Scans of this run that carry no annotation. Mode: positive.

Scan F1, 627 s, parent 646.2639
strong (>30%): 172.9595 203.1105 216.9238 217.0763 226.9497 227.9590 240.9733 243.9359 269.9399 327.1388 340.6555 371.9600 375.9394 376.8893 404.1801 515.0970 578.5303 581.3773 584.6594 598.7808 644.2762 646.2710

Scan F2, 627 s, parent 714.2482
strong (>30%): 226.9545 336.9351 647.5662 711.4464
medium (5-30%): 158.9672 184.0725 200.9508 239.9549 265.9622 325.2794 339.2718 399.8625 420.8573 443.9184 466.8496 476.8844 488.9814 578.7553 648.5687 669.2291 670.2748 712.4360

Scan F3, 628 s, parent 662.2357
strong (>30%): 135.0026 158.9638 161.0255 200.9564 209.0760 216.9271 216.9913 243.9297 244.9254 255.9384 257.9450 266.2933 270.9709 286.9546 311.1479 369.2015 420.8695 423.2900 477.2104 548.0060 578.5234 603.5140

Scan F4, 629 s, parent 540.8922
strong (>30%): 200.9528 265.9719
medium (5-30%): 132.9867 135.0009 158.9650 197.9698 200.0757 231.9305 268.9566 270.9810 293.1334 294.9421 299.3058 301.0540 301.1748 305.0556 310.1937 406.3436 429.3759 469.4039 537.5948 538.5800

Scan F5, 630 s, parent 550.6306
strong (>30%): 550.6325
medium (5-30%): 140.9588 153.0478 158.9612 163.0369 174.0080 208.9454 226.9505 230.9329 240.2735 255.2893 281.1652 282.3143 284.3008 294.3170 349.2195 372.1481 405.8944 465.5312 483.3820 547.8570 548.3788

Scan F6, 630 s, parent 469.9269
strong (>30%): 128.9576 129.9850 158.9612 200.9535 226.9535 229.1806 264.9731 293.1743 314.0826 321.2441 428.2796 467.5335
medium (5-30%): 132.9752 153.0577 191.0120 197.0832 312.8951 323.9071 351.1972 371.8717
weak (<5%): 198.0847 215.9693

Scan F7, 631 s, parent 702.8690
strong (>30%): 158.9646 184.0731 226.9535 339.2914
medium (5-30%): 95.0869 185.0763 227.9584 266.2803 279.2722 294.9410 313.2743 337.2774 338.2810 340.2910 362.9289 363.9262 364.2606 419.2665 430.9149 478.9641 558.1108 630.7891

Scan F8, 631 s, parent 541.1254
strong (>30%): 135.0049 200.9547
medium (5-30%): 129.9903 130.9906 137.0707 172.1203 205.0865 215.1103 226.9515 242.0032 265.9588 269.2994 271.1151 287.3120 324.3586 336.9263 449.8800 466.8590 494.8477 538.2521 538.5878 539.4428

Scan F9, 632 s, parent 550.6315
strong (>30%): 550.6300
medium (5-30%): 129.9812 140.9588 158.9718 172.1229 200.9493 208.1791 230.9269 254.2506 268.2977 282.3210 320.9018 344.0691 380.8638 428.2384 443.3190 480.2716 508.3440 531.3256 547.3459 548.5233 548.8403

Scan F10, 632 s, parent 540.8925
strong (>30%): 135.0032 200.9531
medium (5-30%): 128.0687 129.9904 158.9632 159.9741 174.9597 187.1424 199.9771 210.1305 216.9238 254.2889 265.9719 270.1459 270.3128 281.1084 337.0579 370.8745 396.1145 538.5892 538.6325 539.3054

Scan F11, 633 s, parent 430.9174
strong (>30%): 158.9639 226.9541
medium (5-30%): 90.9773 92.9795 141.0202 150.1295 159.9716 160.9699 162.0474 191.1082 222.9120 227.9611 228.9517 264.2577 270.2801 289.1738 297.1268 312.2894 325.1907 362.2366 369.2780 429.3488

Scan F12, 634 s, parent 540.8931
strong (>30%): 200.9537 226.9537
medium (5-30%): 123.0424 135.0029 150.1197 158.9690 180.9489 197.9755 202.9971 239.9642 257.9290 265.1055 270.2932 282.3087 283.1710 295.1541 302.0735 332.9090 415.3067 494.5467 537.6179 538.6285

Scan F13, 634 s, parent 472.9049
strong (>30%): 135.0031 200.9534
medium (5-30%): 129.9835 158.9694 193.0832 197.0749 197.9755 203.0679 265.9711 266.9660 270.9803 299.0097 323.1411 328.9302 336.9420 347.0769 362.9301 366.1029 470.4825 471.2841 471.3268 471.3635

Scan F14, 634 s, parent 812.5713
strong (>30%): 150.1278 200.9515 336.9337
medium (5-30%): 135.0048 151.1271 151.1432 184.0760 207.9993 226.9599 270.9863 296.1944 338.9582 404.9153 439.2052 469.2702 472.9028 589.8488 647.5640 655.8301 679.6556 757.5249 810.6180

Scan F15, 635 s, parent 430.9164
strong (>30%): 158.9652 226.9536
medium (5-30%): 90.9753 97.0650 123.0459 150.1277 159.9665 209.0760 227.9470 252.0435 255.1240 269.1459 272.9236 275.1112 277.1914 292.2073 318.1341 319.0719 333.1633 345.2773 371.2963 429.2769

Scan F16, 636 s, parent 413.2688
strong (>30%): 123.0424 135.0024 140.9588 144.9324 150.1285 151.1310 179.1011 207.0979 209.0817 210.0613 217.1115 251.0839 277.1417 329.2407 354.1530 367.2767
medium (5-30%): 149.0171 299.0648 366.3695 371.1812 383.1238 396.3799

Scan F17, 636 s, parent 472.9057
strong (>30%): 197.9705 200.9534
medium (5-30%): 106.9497 123.0399 150.1295 153.0527 183.0647 195.0990 197.0725 226.9595 229.1535 253.0936 265.9689 268.9677 270.9765 279.1266 343.1210 435.1813 470.2849 470.7545 471.2186 471.3307

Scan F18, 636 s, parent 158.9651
strong (>30%): 118.0649 145.0762 146.0833
medium (5-30%): 105.0584 117.0680 131.0567 144.0783

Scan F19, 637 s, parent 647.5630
strong (>30%): 647.5625
medium (5-30%): 135.0048 197.0721 200.9521 201.0678 211.0981 226.9492 243.9444 282.3163 291.1570 291.2012 297.0685 301.2197 348.9088 361.2676 409.2614 476.9148 482.4243 556.8494 573.4482 608.4197 644.5339

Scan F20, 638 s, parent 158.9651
strong (>30%): 94.0650 104.0571 115.0696 129.0571 131.0575 144.0783 146.0854
medium (5-30%): 137.0823 143.0767 145.0768

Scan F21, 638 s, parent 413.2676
strong (>30%): 139.0654 140.9601 141.9859 150.1282 271.1118 279.1598 301.1472 371.1670
medium (5-30%): 123.0822 164.1213 183.0593 193.0860 223.0993 227.1244 253.0999 261.1159 270.0641 282.8797 283.1174 299.2954 368.3913 369.1365

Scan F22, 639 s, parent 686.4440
strong (>30%): 123.1153 150.1271 158.9638 193.0860 211.0432 230.9314 326.3078 362.9321 363.2639 382.2011 413.0264 446.9048 460.4011 521.3856 523.2049 524.8541 550.8284 551.3329 627.5891 683.5161 684.6456 686.4426

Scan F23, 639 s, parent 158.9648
strong (>30%): 145.0762 146.0865
medium (5-30%): 145.1361

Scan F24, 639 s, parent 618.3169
strong (>30%): 521.2264 522.2330 523.2266
medium (5-30%): 315.0588 317.0576 333.0715 334.0685 335.0673 524.2276 579.2952
weak (<5%): 150.1319 156.1409 226.9509 248.1691 256.9742 312.1281 317.1055 336.0770 360.1639 391.2968 577.2893 578.2888

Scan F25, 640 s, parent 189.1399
strong (>30%): 134.0963 149.1195 172.1099 174.1192
medium (5-30%): 105.0686 106.0685 107.0855 119.0726 134.1666 135.0996 144.0855 145.0882 146.0981 150.1225 158.0999 159.0957 173.1044

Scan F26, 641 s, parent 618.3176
strong (>30%): 521.2261 523.2234
medium (5-30%): 104.1059 158.9644 226.9542 230.9284 265.9662 276.9363 315.0612 316.0609 333.0710 334.0717 335.0616 347.0435 361.0785 371.8947 522.2343 524.2191 530.8348 577.3055 579.2934 584.8856

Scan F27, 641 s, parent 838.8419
strong (>30%): 226.9510 362.9297 430.9159
medium (5-30%): 184.0732 215.1103 243.9483 268.9761 294.9434 315.1451 363.9280 431.9139 432.9354 498.9213 632.8301 637.8214 646.8672 647.5649 748.5039 770.5164 774.5545 811.6046 825.5720

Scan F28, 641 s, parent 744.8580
strong (>30%): 158.9640 183.0877 184.0741 200.9532 226.9551 270.9769 336.9317 404.9207 541.4752
medium (5-30%): 164.0117 261.2221 334.9420 401.9466 469.9214 498.9113 537.5228 577.8699 603.5629 605.5408 606.2502 631.3240 669.5757

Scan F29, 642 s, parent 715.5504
strong (>30%): 647.5606 648.5586
medium (5-30%): 106.9702 136.1147 150.1259 160.9649 199.0298 200.9521 226.9513 239.9611 243.9434 266.9725 307.9405 307.9684 309.9905 329.2642 331.8822 378.9075 398.8682 404.2841 558.8351 649.5685

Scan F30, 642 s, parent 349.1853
strong (>30%): 349.1858
medium (5-30%): 145.9284 164.9382 207.0951 220.1159 256.2601 331.1610 347.3476

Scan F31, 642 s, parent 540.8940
strong (>30%): 135.0020 200.9535 270.9714 283.2849
medium (5-30%): 158.9638 160.0370 165.0149 181.0828 198.9512 201.9565 201.9666 265.9557 278.9105 330.8931 372.1903 383.2913 482.8134 492.5482 494.5113 538.4230 538.6010 539.2763

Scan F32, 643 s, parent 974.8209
strong (>30%): 158.9642 226.9542 362.9252 430.9176 498.9082 634.8734 647.5681
medium (5-30%): 118.9683 431.9180 578.0087 582.8658 635.9092 702.8638 754.2565 770.4943 770.8625 782.7514 851.6677 870.8128 876.2478 891.7805 956.7467

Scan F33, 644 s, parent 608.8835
strong (>30%): 129.9880 200.9535 226.9514 240.9239 265.9615 336.9322
medium (5-30%): 133.9823 158.9598 201.9606 221.9770 252.9733 268.9470 268.9794 283.2581 357.3555 403.2124 479.2864 543.1112 565.5737 565.8530 569.2999 606.8923

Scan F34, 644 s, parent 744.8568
strong (>30%): 184.0749 200.9510 226.9526 268.9696 336.9309
medium (5-30%): 135.0001 146.9834 183.0835 265.9647 270.9753 362.9264 406.9175 413.2651 434.8948 446.9030 472.9106 476.8887 532.3353 602.8786 605.5524 682.7930 742.5598

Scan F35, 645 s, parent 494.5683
strong (>30%): 494.5703
weak (<5%): 123.0402 134.9978 135.0533 150.1295 158.9669 226.9486 227.2564 242.2864 266.9725 267.1547 270.3095 279.1266 290.9669 292.9086 312.9056 317.2083 331.9003 357.2389 383.2017 492.2855 492.4422

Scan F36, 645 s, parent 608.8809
strong (>30%): 135.0062 200.9543 226.9556 230.9254 265.9696 270.9798 283.2632 336.9337
medium (5-30%): 129.9956 150.1246 311.9277 326.3437 333.1560 342.0601 432.9505 451.1896 472.1199 500.9004 541.4474 568.4550 606.3874 607.3385

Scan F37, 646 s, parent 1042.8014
strong (>30%): 158.9612 226.9518 296.0027 352.8963 430.8205 430.9160 476.2066 498.9011 566.8925 567.9027 568.9059 624.8848 634.8970 704.3129 704.9045 768.5731 769.5941 840.2788 903.5151 907.7735 908.6191 962.5049

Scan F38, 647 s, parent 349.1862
strong (>30%): 181.0935 349.1905
medium (5-30%): 127.0729 129.9835 142.9506 207.0206 215.0548 216.0483 235.0049 333.1487 333.2323 347.1585 347.2178
weak (<5%): 145.1817

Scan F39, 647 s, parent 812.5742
strong (>30%): 150.1274 226.9527 430.9180
medium (5-30%): 151.1349 158.9663 162.9633 184.0762 200.9567 207.9997 242.9143 265.9665 267.0668 271.9776 336.9314 404.9181 442.2845 468.2705 472.9045 475.3785 746.5212 751.5201 757.5008

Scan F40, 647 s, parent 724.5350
strong (>30%): 226.9500 664.4910 681.4952 682.4988 686.4457 724.5311
medium (5-30%): 120.9694 159.0441 164.0119 265.9654 271.1151 298.9095 315.0109 351.2867 390.2796 417.2477 457.2082 548.8264 586.5280 666.4894 684.2447 685.2446

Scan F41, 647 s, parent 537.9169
strong (>30%): 129.9870 158.9626 197.9769 200.9534 265.9679 492.5418
medium (5-30%): 158.0242 165.0865 198.9540 221.9681 244.8911 254.2887 282.2809 283.1141 289.1028 302.9874 374.8944 417.0444 470.3141 493.5558 505.3331 536.3368

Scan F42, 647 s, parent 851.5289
strong (>30%): 158.9637 226.9529 227.9550 647.5565
medium (5-30%): 130.9746 184.0736 200.9549 243.9421 270.9749 310.0010 336.9263 352.9075 362.9326 378.9077 446.8922 448.9687 466.8634 469.9344 513.9550 538.8387 566.8875 766.5660

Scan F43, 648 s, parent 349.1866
strong (>30%): 349.1883
medium (5-30%): 165.9314 184.0840 186.2260 188.0010 216.0424 218.0362 232.0669 277.0324

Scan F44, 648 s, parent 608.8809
strong (>30%): 200.9538
medium (5-30%): 133.9800 135.0014 197.9783 201.8616 243.9390 265.9722 266.1829 267.9750 268.9420 270.9700 272.0038 278.1830 282.3243 283.2647 336.0976 336.9272 443.2184 458.8651 475.2690 544.8611 605.5056

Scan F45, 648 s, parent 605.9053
strong (>30%): 200.9531 226.9515 265.9623 336.9300
medium (5-30%): 129.9877 158.9638 195.1017 197.9695 201.9533 212.0940 266.9660 268.9598 282.2809 343.1689 351.2233 362.9264 385.1873 466.0294 466.8590 469.3737 497.2856 542.3416

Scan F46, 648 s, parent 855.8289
strong (>30%): 135.0603 158.9682 226.9525 242.9267 363.9318 647.5792
medium (5-30%): 184.0770 294.9395 336.9300 354.9068 376.9379 413.3420 414.2610 430.9097 461.2128 494.5600 534.8449 582.8754 600.8475 626.8224 647.5184 790.5624

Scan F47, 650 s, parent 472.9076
strong (>30%): 116.0537 129.9857 135.0046 158.9688 162.9455 163.0725 197.9671 200.9534 217.1115 226.9500 268.9500 269.0741 312.8705 348.8969 407.2146 407.2508 470.3314 471.3072 471.3369
medium (5-30%): 134.1275 432.2054 442.1925

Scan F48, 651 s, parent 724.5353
strong (>30%): 135.0048 164.0089 165.0890 200.9512 226.9559 265.9677 279.2729 284.2404 307.1657 311.9277 339.3099 472.8337 664.4696 681.4841 682.4911 685.4299 724.5358
medium (5-30%): 134.0215 303.0775 363.9394 454.1663 540.4821

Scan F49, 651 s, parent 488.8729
strong (>30%): 129.9903 135.0001 150.1295 158.9638 191.1027 201.9577 213.1271 215.9839 216.9209 217.0822 218.0656 219.0954 222.9081 230.9294 240.9194 243.9328 276.9330 380.8755 473.2882 486.3927 486.5034 487.3680

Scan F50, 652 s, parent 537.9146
strong (>30%): 129.9896 158.9635 200.9539 226.9559 265.9658
medium (5-30%): 197.9725 230.9284 243.0229 264.1962 266.9768 278.1963 298.9237 299.9254 320.8982 330.8967 362.8619 363.8710 402.8528 405.1129 441.2430 492.5500 523.3051

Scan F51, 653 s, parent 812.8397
strong (>30%): 150.1290 226.9524 472.9023 810.6026
medium (5-30%): 135.0048 158.9612 185.0790 185.1358 189.1160 305.1668 401.9519 404.9203 432.9091 469.9323 474.9404 542.1376 567.8241 627.8584 671.6373 734.7835 753.6171 776.3502

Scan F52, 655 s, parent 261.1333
strong (>30%): 162.1183 205.0979 234.1223 247.1418 261.1358
medium (5-30%): 175.1387 246.1197 248.1377

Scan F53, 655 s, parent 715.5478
strong (>30%): 226.9545 647.5638 648.5657
medium (5-30%): 158.9585 242.9205 266.9628 310.9197 336.9300 362.9244 377.0631 416.9753 420.8858 446.8993 496.8686 511.9086 612.0069 613.3221 624.8223 649.4544 657.5029 713.4395 713.5277

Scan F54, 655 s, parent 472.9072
strong (>30%): 129.9903 130.9951 135.0072 156.0415 158.9668 197.9763 200.9555 209.0760 358.3457 456.4553 471.3282
medium (5-30%): 172.1125 204.0874 244.9939 249.0100 331.9003 370.8822 382.1427 393.1572 418.2117 435.1439 456.2895

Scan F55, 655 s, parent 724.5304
strong (>30%): 134.9955 137.1313 226.9508 261.2703 294.9404 337.2724 362.9264 383.0030 430.9196 439.2303 540.4892 581.4780 681.4559 681.4707 685.4453 686.4447 724.5238
medium (5-30%): 179.1837 200.9465 227.9650 407.1584 721.4250

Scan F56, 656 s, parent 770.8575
strong (>30%): 158.9646 184.0752 226.9525 294.9411 362.9305 430.9183
medium (5-30%): 175.1493 182.1019 200.9543 241.1186 363.9375 415.9275 431.9241 443.1681 488.3127 493.1535 498.9133 634.5334 725.5016 768.5609 768.6041 770.8480

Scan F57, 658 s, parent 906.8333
strong (>30%): 226.9531 362.9222 430.9185 498.9026 566.9000 634.9012
medium (5-30%): 184.0813 217.0030 218.9187 226.8276 227.9521 252.1351 255.9448 283.0170 294.9386 362.9606 371.1736 587.4393 752.2573 766.6046 772.5229 775.7846

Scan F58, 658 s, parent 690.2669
strong (>30%): 123.0424 200.9496 216.9278 226.9535 265.0995 266.9563 309.2796 317.1338 353.8952 401.9306 414.8445 421.2371 428.1643 430.8990 434.8865 502.9469 542.8932 659.3362 687.4283 688.4419 688.6373 688.7134

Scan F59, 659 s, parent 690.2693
strong (>30%): 216.9243 226.9535 309.2796 352.8975 366.9076 430.9155
medium (5-30%): 119.0096 135.0019 217.0939 271.1085 285.0059 294.9347 330.9003 336.9342 357.2352 444.8875 485.2697 494.5620 535.4163 619.5186 687.4684 688.4523

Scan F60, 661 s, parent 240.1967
strong (>30%): 95.0831 121.0877 125.0974 130.0697 131.0863 173.0930 180.1814 181.0962 181.1578 205.1236 216.0337 224.1469
medium (5-30%): 211.1328

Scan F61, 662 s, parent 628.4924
strong (>30%): 560.5067 561.5027
medium (5-30%): 129.9903 158.9657 162.9404 189.0476 189.0859 218.9158 226.9549 269.2243 270.9774 288.1662 349.1601 352.9224 559.3104 560.6620 562.5204 571.5150 587.5937 589.1530 621.9182 626.3184

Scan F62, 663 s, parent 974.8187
strong (>30%): 226.9556 294.9331 362.9338 430.9184 498.9086 566.8895
medium (5-30%): 158.9638 270.9774 406.9656 413.2813 438.2131 565.8435 567.8810 567.9332 596.3094 616.5597 634.8837 657.1967 704.8834 770.8771 918.7496 972.8624

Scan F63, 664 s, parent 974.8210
strong (>30%): 226.9511 430.9141 498.9050
medium (5-30%): 129.9903 200.9465 242.9285 294.9345 309.1361 362.9267 379.9206 432.9132 494.5659 560.5031 566.8922 567.8969 568.8964 569.1243 619.5222 647.5538 661.8375 770.8701 872.4051

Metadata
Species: Homo sapiens
Mass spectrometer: maXis
Preparation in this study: Sputum extracted sequentially with ethyl acetate then methanol, dried, redissolved in methanol. Bruker maXis qTOF, water/acetonitrile gradient with 0.1% formic acid, positive mode data-dependent MS/MS.
Method: maXis qTOF, positive mode
Clinical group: cystic fibrosis
Material: sputum
Extract: ethyl acetate then methanol
Dataset: 4y longitudinal
Tags: cystic fibrosis, sputum
